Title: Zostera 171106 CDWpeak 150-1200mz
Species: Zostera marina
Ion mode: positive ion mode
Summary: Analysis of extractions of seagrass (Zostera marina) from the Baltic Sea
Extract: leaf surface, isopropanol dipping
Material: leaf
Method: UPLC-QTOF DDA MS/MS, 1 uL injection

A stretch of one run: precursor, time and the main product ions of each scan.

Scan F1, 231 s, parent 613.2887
m=595.282;h=88 m=594.225;h=63 m=593.741;h=56 m=557.458;h=100 m=554.281;h=59 m=521.945;h=56 m=495.211;h=59 m=486.661;h=84 m=467.679;h=72 m=448.901;h=84 m=436.865;h=56 m=411.924;h=59 m=391.748;h=63 m=368.764;h=56 m=367.770;h=69 m=357.066;h=75 m=259.022;h=75 m=221.042;h=66 m=217.144;h=72

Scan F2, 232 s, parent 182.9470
m=167.073;h=70 m=165.990;h=43 m=164.068;h=100 m=154.054;h=53 m=153.960;h=43

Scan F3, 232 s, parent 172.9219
m=165.939;h=3 m=158.006;h=100 m=157.998;h=65 m=155.974;h=7 m=155.059;h=3 m=154.972;h=3 m=152.098;h=3 m=152.078;h=6 m=152.050;h=4

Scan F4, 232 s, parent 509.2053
m=505.461;h=15 m=493.217;h=23 m=492.262;h=26 m=491.283;h=14 m=491.243;h=100 m=479.869;h=24 m=469.335;h=24 m=464.853;h=16 m=451.853;h=14 m=450.678;h=24 m=430.814;h=27 m=430.273;h=16 m=425.709;h=18 m=423.082;h=13 m=419.044;h=24 m=402.964;h=14 m=396.403;h=14 m=392.701;h=13 m=387.037;h=38 m=385.165;h=13 m=381.130;h=13 m=370.938;h=17 m=359.216;h=18 m=354.898;h=22 m=338.892;h=20 m=336.864;h=19 m=325.130;h=14 m=320.230;h=16 m=312.178;h=22 m=312.155;h=17 m=249.000;h=14 m=240.233;h=18 m=219.156;h=16 m=158.109;h=24

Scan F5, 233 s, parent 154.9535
m=155.151;h=3 m=155.124;h=6 m=155.115;h=4 m=155.092;h=4 m=155.085;h=3 m=155.072;h=5 m=155.064;h=5 m=154.990;h=100 m=154.108;h=4 m=154.058;h=3 m=154.007;h=10 m=153.997;h=17

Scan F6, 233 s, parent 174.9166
m=160.011;h=4 m=159.121;h=5 m=159.103;h=3 m=159.093;h=4 m=159.009;h=12 m=159.000;h=4 m=158.965;h=12 m=158.099;h=3 m=158.087;h=3 m=158.002;h=100 m=157.981;h=3 m=155.083;h=4 m=153.081;h=6

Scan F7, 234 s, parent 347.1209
m=330.048;h=30 m=328.113;h=36 m=310.063;h=44 m=307.994;h=38 m=305.130;h=29 m=302.970;h=24 m=300.923;h=39 m=290.153;h=24 m=284.215;h=26 m=278.706;h=24 m=272.882;h=25 m=267.896;h=31 m=267.856;h=38 m=267.828;h=54 m=266.908;h=24 m=261.847;h=55 m=261.076;h=28 m=259.139;h=24 m=250.912;h=28 m=248.141;h=35 m=241.072;h=60 m=235.104;h=30 m=232.186;h=26 m=227.040;h=30 m=199.134;h=25 m=185.156;h=24 m=177.116;h=100 m=166.089;h=31 m=155.105;h=24 m=150.100;h=30

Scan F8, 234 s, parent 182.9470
m=179.010;h=88 m=165.919;h=57 m=158.977;h=61 m=157.071;h=63 m=155.073;h=69 m=153.964;h=63 m=151.124;h=100

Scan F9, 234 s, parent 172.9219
m=159.110;h=6 m=158.959;h=6 m=158.002;h=100 m=155.981;h=3 m=153.029;h=3

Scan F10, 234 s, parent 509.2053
m=499.828;h=26 m=495.233;h=17 m=492.240;h=45 m=491.257;h=100 m=491.237;h=49 m=482.500;h=18 m=466.752;h=22 m=436.073;h=16 m=433.048;h=17 m=428.927;h=18 m=421.883;h=18 m=407.779;h=20 m=407.301;h=34 m=407.051;h=15 m=380.871;h=26 m=375.193;h=27 m=355.922;h=16 m=350.352;h=15 m=348.278;h=24 m=348.148;h=15 m=347.133;h=15 m=344.335;h=15 m=343.863;h=19 m=331.015;h=16 m=325.127;h=18 m=324.149;h=22 m=312.739;h=20 m=307.087;h=15 m=306.857;h=17 m=285.108;h=18 m=284.805;h=20 m=267.064;h=16 m=252.067;h=17 m=247.923;h=17 m=246.037;h=20 m=185.098;h=26

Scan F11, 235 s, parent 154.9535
m=153.067;h=100

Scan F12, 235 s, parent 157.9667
m=158.161;h=6 m=158.152;h=1 m=158.096;h=100 m=158.038;h=1 m=158.003;h=52 m=157.109;h=1 m=157.099;h=1 m=157.080;h=2 m=157.057;h=1 m=157.044;h=2 m=156.984;h=1

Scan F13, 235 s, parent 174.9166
m=161.090;h=2 m=159.116;h=2 m=159.010;h=5 m=158.967;h=6 m=158.951;h=5 m=158.043;h=5 m=158.010;h=28 m=158.002;h=100 m=157.098;h=5 m=155.062;h=3

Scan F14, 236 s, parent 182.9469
m=182.948;h=73 m=167.010;h=100 m=154.101;h=75

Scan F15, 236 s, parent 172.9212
m=161.120;h=4 m=158.966;h=5 m=158.957;h=7 m=158.091;h=4 m=158.008;h=29 m=158.000;h=100 m=155.979;h=4 m=155.836;h=3 m=155.082;h=4 m=154.991;h=4 m=154.952;h=4 m=154.910;h=4 m=153.053;h=19 m=152.063;h=4

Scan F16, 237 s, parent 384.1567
m=384.204;h=100

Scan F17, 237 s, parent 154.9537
m=155.158;h=5 m=155.126;h=4 m=155.085;h=9 m=155.070;h=10 m=154.988;h=100 m=154.063;h=4 m=154.002;h=29 m=153.962;h=8

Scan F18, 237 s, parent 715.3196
m=669.387;h=59 m=667.678;h=51 m=659.377;h=100 m=634.767;h=44 m=613.333;h=51 m=533.779;h=61 m=530.150;h=54 m=526.684;h=71 m=503.727;h=51 m=498.360;h=66 m=486.705;h=56 m=480.240;h=44 m=457.944;h=44 m=444.759;h=46 m=421.997;h=61 m=397.092;h=54 m=307.041;h=49 m=212.061;h=71 m=211.962;h=51 m=201.122;h=71

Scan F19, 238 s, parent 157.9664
m=155.000;h=100

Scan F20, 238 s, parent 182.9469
m=181.108;h=100 m=162.094;h=65 m=155.091;h=64

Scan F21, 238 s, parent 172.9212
m=168.879;h=2 m=159.108;h=2 m=159.011;h=3 m=158.957;h=4 m=158.003;h=100 m=156.109;h=2 m=156.085;h=2 m=154.992;h=5 m=153.961;h=3 m=153.056;h=8 m=153.048;h=4

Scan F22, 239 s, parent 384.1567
m=366.190;h=100 m=330.007;h=43 m=326.967;h=25 m=326.908;h=35 m=326.859;h=39 m=322.978;h=23 m=316.899;h=28 m=315.934;h=28 m=315.851;h=34 m=309.207;h=37 m=305.984;h=26 m=305.874;h=24 m=304.904;h=23 m=304.354;h=23 m=303.059;h=26 m=302.871;h=89 m=300.878;h=38 m=298.814;h=81 m=290.960;h=23 m=285.108;h=24 m=285.095;h=55 m=278.890;h=22 m=278.093;h=37 m=262.898;h=28 m=261.127;h=22 m=254.241;h=35 m=253.193;h=27 m=252.812;h=24 m=240.861;h=25 m=225.020;h=35 m=223.085;h=28 m=223.060;h=28 m=215.081;h=22 m=213.055;h=22 m=209.995;h=31 m=199.133;h=35

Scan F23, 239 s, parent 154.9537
m=155.127;h=18 m=155.106;h=14 m=155.087;h=10 m=155.077;h=6 m=155.067;h=3 m=155.028;h=3 m=155.015;h=17 m=155.000;h=22 m=154.988;h=100 m=154.121;h=3 m=154.090;h=5 m=154.068;h=11 m=153.992;h=10 m=153.959;h=7

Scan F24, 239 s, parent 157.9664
m=157.968;h=75 m=151.975;h=100

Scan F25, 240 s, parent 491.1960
m=477.267;h=68 m=456.074;h=55 m=449.239;h=50 m=423.114;h=63 m=415.814;h=50 m=414.835;h=55 m=411.093;h=100 m=409.797;h=58 m=408.709;h=50 m=407.183;h=55 m=403.760;h=58 m=394.743;h=63 m=388.097;h=61 m=385.968;h=53 m=384.244;h=74 m=375.784;h=63 m=374.163;h=79 m=371.228;h=76 m=366.164;h=68 m=358.737;h=55 m=342.087;h=58 m=328.156;h=53 m=312.096;h=50 m=301.067;h=58 m=299.071;h=50 m=286.916;h=50 m=284.954;h=68 m=277.102;h=71 m=266.039;h=63 m=251.073;h=47 m=242.785;h=58 m=237.970;h=63 m=235.202;h=74 m=223.063;h=47 m=201.115;h=53 m=173.024;h=61

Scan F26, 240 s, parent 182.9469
m=178.997;h=98 m=169.061;h=63 m=162.055;h=77 m=155.084;h=100

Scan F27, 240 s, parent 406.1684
m=406.218;h=100

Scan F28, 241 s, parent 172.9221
m=165.114;h=3 m=162.106;h=4 m=158.964;h=5 m=158.002;h=100 m=155.977;h=3 m=155.090;h=5 m=155.066;h=2 m=154.970;h=5 m=152.027;h=2 m=151.148;h=2

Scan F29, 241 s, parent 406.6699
m=406.720;h=43 m=406.217;h=100

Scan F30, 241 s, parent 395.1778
m=378.153;h=41 m=339.036;h=48 m=338.865;h=36 m=322.906;h=42 m=321.095;h=45 m=318.142;h=46 m=315.018;h=51 m=313.808;h=36 m=310.895;h=39 m=308.913;h=56 m=307.832;h=100 m=307.134;h=45 m=306.016;h=36 m=297.016;h=36 m=278.041;h=45 m=266.862;h=41 m=265.138;h=38 m=263.099;h=48 m=244.219;h=97 m=240.077;h=38 m=223.844;h=52 m=221.137;h=74 m=212.899;h=38 m=212.126;h=36 m=199.036;h=41 m=197.962;h=42 m=184.030;h=51 m=179.020;h=52

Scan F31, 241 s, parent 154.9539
m=153.000;h=100

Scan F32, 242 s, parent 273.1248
m=273.125;h=19 m=236.072;h=10 m=236.040;h=29 m=235.180;h=19 m=235.160;h=28 m=234.932;h=22 m=234.916;h=38 m=233.016;h=8 m=232.956;h=10 m=232.007;h=11 m=231.921;h=10 m=231.868;h=10 m=224.953;h=7 m=217.866;h=18 m=217.108;h=9 m=215.132;h=9 m=211.935;h=10 m=202.932;h=19 m=197.163;h=7 m=194.954;h=14 m=193.931;h=22 m=193.904;h=28 m=191.976;h=25 m=191.965;h=50 m=191.941;h=11 m=190.976;h=14 m=189.973;h=100 m=188.951;h=9 m=180.895;h=7 m=176.973;h=13 m=151.010;h=7

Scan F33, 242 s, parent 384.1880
m=365.164;h=52 m=354.152;h=76 m=347.243;h=41 m=347.045;h=46 m=343.078;h=52 m=334.955;h=48 m=330.885;h=50 m=327.214;h=39 m=327.071;h=39 m=326.965;h=46 m=326.841;h=44 m=320.201;h=44 m=313.176;h=41 m=304.830;h=61 m=301.075;h=74 m=299.223;h=44 m=298.904;h=61 m=294.803;h=56 m=287.984;h=61 m=285.104;h=43 m=281.992;h=52 m=280.017;h=43 m=274.826;h=48 m=267.107;h=63 m=266.841;h=39 m=263.284;h=100 m=260.848;h=46 m=256.846;h=44 m=244.888;h=68 m=234.181;h=44 m=231.080;h=39 m=213.113;h=46 m=200.997;h=41 m=191.185;h=50 m=177.111;h=43 m=176.926;h=44

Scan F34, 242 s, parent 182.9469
m=166.070;h=77 m=165.162;h=50 m=158.951;h=58 m=153.053;h=63 m=152.980;h=54 m=151.075;h=100

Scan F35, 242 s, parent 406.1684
m=397.713;h=33 m=388.146;h=30 m=377.195;h=36 m=368.237;h=62 m=367.006;h=45 m=365.848;h=38 m=365.102;h=29 m=365.080;h=35 m=349.656;h=34 m=349.145;h=28 m=348.930;h=50 m=347.873;h=29 m=347.850;h=28 m=347.179;h=28 m=347.066;h=30 m=346.872;h=66 m=326.928;h=57 m=325.204;h=29 m=325.152;h=49 m=324.913;h=70 m=320.023;h=29 m=318.158;h=30 m=314.362;h=31 m=304.972;h=33 m=298.216;h=38 m=296.930;h=44 m=276.873;h=37 m=269.014;h=42 m=261.966;h=28 m=258.021;h=30 m=248.954;h=42 m=244.194;h=28 m=232.052;h=45 m=221.866;h=100 m=195.036;h=31 m=183.071;h=42

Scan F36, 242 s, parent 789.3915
m=730.141;h=100 m=632.623;h=46 m=626.166;h=37 m=534.803;h=37 m=489.851;h=48 m=484.695;h=40 m=451.457;h=50 m=392.265;h=38 m=240.116;h=63

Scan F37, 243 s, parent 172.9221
m=160.108;h=3 m=158.886;h=2 m=158.003;h=100 m=155.068;h=4 m=154.999;h=7 m=154.984;h=4 m=154.967;h=3 m=153.093;h=3 m=151.975;h=5

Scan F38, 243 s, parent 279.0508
m=242.008;h=4 m=240.984;h=5 m=240.976;h=9 m=240.093;h=10 m=239.090;h=100 m=238.977;h=11 m=201.046;h=14 m=200.007;h=6 m=199.996;h=18 m=197.101;h=9 m=197.049;h=5 m=195.914;h=17 m=179.090;h=4 m=156.012;h=7

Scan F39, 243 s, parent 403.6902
m=400.755;h=17 m=387.199;h=27 m=385.112;h=14 m=384.431;h=15 m=376.211;h=16 m=366.096;h=25 m=365.246;h=15 m=363.794;h=14 m=361.123;h=22 m=352.244;h=25 m=346.860;h=14 m=343.966;h=15 m=328.843;h=15 m=321.115;h=15 m=320.881;h=19 m=319.922;h=16 m=318.283;h=14 m=312.819;h=13 m=308.068;h=17 m=301.094;h=21 m=301.046;h=15 m=291.092;h=20 m=284.954;h=14 m=280.145;h=17 m=279.886;h=15 m=277.209;h=15 m=272.946;h=14 m=248.144;h=27 m=245.968;h=13 m=239.020;h=16 m=212.117;h=19 m=182.150;h=15 m=178.121;h=15 m=178.113;h=15 m=177.110;h=100 m=171.961;h=13

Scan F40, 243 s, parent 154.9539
m=153.000;h=100
